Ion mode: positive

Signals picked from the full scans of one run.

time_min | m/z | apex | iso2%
2.93 | 441.139 | 1.5e6 | -
2.93 | 409.113 | 9.9e5 | -
3.00 | 192.087 | 3.8e6 | -
3.03 | 144.982 | 7.9e5 | -
3.05 | 469.134 | 2.8e6 | -
3.05 | 475.086 | 2.2e6 | -
3.05 | 471.134 | 1.9e6 | -
3.15 | 272.060 | 1.3e6 | -
3.15 | 381.130 | 8.1e5 | -
3.15 | 429.102 | 7.8e5 | -
3.15 | 346.093 | 6.5e5 | -
3.18 | 326.125 | 2.6e7 | 2
3.18 | 325.128 | 6.4e6 | -
3.18 | 309.098 | 3.4e6 | -
3.18 | 430.098 | 1.5e6 | -
3.18 | 367.151 | 8.5e5 | -
3.18 | 331.080 | 8.4e5 | -
3.18 | 484.163 | 8.1e5 | -
3.18 | 308.102 | 7.7e5 | -
3.18 | 277.072 | 5.2e5 | -
3.20 | 288.118 | 2.7e6 | 3
3.23 | 289.091 | 2.6e6 | 49
3.23 | 127.039 | 1.5e6 | 10
3.23 | 343.130 | 9.4e5 | -
3.23 | 311.073 | 7.0e5 | -
3.25 | 187.071 | 1.4e6 | -
3.25 | 169.061 | 1.2e6 | -
3.25 | 398.109 | 5.8e5 | -
3.28 | 354.119 | 5.5e6 | 3
3.28 | 353.123 | 1.4e6 | -
3.33 | 185.092 | 1.3e7 | 1
3.33 | 167.082 | 6.6e5 | -
3.35 | 113.071 | 1.7e7 | -
3.35 | 170.081 | 2.3e6 | -
3.35 | 180.087 | 2.3e6 | -
3.35 | 95.060 | 9.6e5 | -
3.38 | 205.082 | 6.2e5 | -
3.43 | 232.154 | 7.6e5 | -
3.43 | 127.087 | 7.0e5 | -
3.58 | 231.097 | 6.0e5 | -
3.65 | 343.113 | 6.2e5 | -
3.68 | 338.124 | 5.6e5 | -
3.75 | 182.091 | 5.3e5 | -
3.78 | 180.087 | 5.3e7 | -
3.85 | 181.090 | 3.6e6 | -
3.88 | 157.097 | 4.7e6 | -
3.98 | 335.105 | 9.3e5 | -
4.00 | 143.082 | 2.5e7 | -
4.00 | 125.071 | 1.3e6 | -
4.00 | 162.076 | 7.8e5 | -
4.00 | 490.146 | 5.4e5 | -
4.03 | 130.050 | 7.4e5 | -
4.10 | 488.141 | 1.3e7 | -
4.10 | 117.085 | 1.4e6 | -
4.10 | 257.076 | 9.4e5 | -
4.13 | 470.131 | 1.1e7 | -
4.13 | 456.115 | 7.5e6 | 4
4.13 | 382.114 | 6.9e6 | 3
4.13 | 438.104 | 3.1e6 | 2
4.13 | 487.145 | 3.0e6 | -
4.13 | 455.118 | 1.8e6 | -
4.13 | 493.097 | 1.6e6 | -
4.13 | 199.071 | 1.2e6 | -
4.13 | 437.108 | 8.1e5 | -
4.13 | 387.070 | 7.3e5 | -
4.15 | 217.082 | 4.2e6 | -
4.15 | 381.118 | 1.6e6 | -
4.15 | 461.070 | 5.3e5 | -
4.22 | 426.104 | 2.2e6 | -
4.25 | 117.085 | 4.3e6 | -
4.25 | 425.108 | 6.3e5 | -
4.25 | 486.125 | 5.4e5 | -
4.30 | 289.055 | 6.8e6 | 2
4.32 | 442.136 | 2.6e6 | 4
4.35 | 470.095 | 7.4e6 | 3
4.35 | 410.109 | 3.4e6 | 4
4.35 | 240.071 | 2.9e6 | -
4.35 | 469.098 | 1.7e6 | -
4.35 | 245.026 | 1.0e6 | -
4.35 | 205.034 | 8.0e5 | -
4.35 | 475.050 | 7.6e5 | -
4.35 | 441.139 | 6.3e5 | -
4.37 | 166.086 | 2.2e7 | -
4.37 | 220.118 | 2.5e6 | -
4.37 | 201.087 | 1.7e6 | -
4.37 | 511.121 | 6.3e5 | -
4.40 | 398.109 | 3.7e6 | -
4.40 | 409.113 | 8.7e5 | -
4.40 | 618.146 | 7.9e5 | -
4.42 | 397.113 | 8.3e5 | -
4.47 | 628.173 | 1.1e6 | -
4.47 | 326.125 | 9.6e5 | -
4.47 | 126.101 | 7.6e5 | -
4.47 | 454.134 | 7.5e5 | -
4.47 | 282.118 | 6.3e5 | -
4.49 | 176.113 | 4.3e7 | -
4.49 | 166.086 | 2.4e7 | -
4.49 | 129.105 | 1.8e7 | -
4.49 | 120.081 | 7.3e6 | -
4.49 | 175.110 | 4.0e6 | -
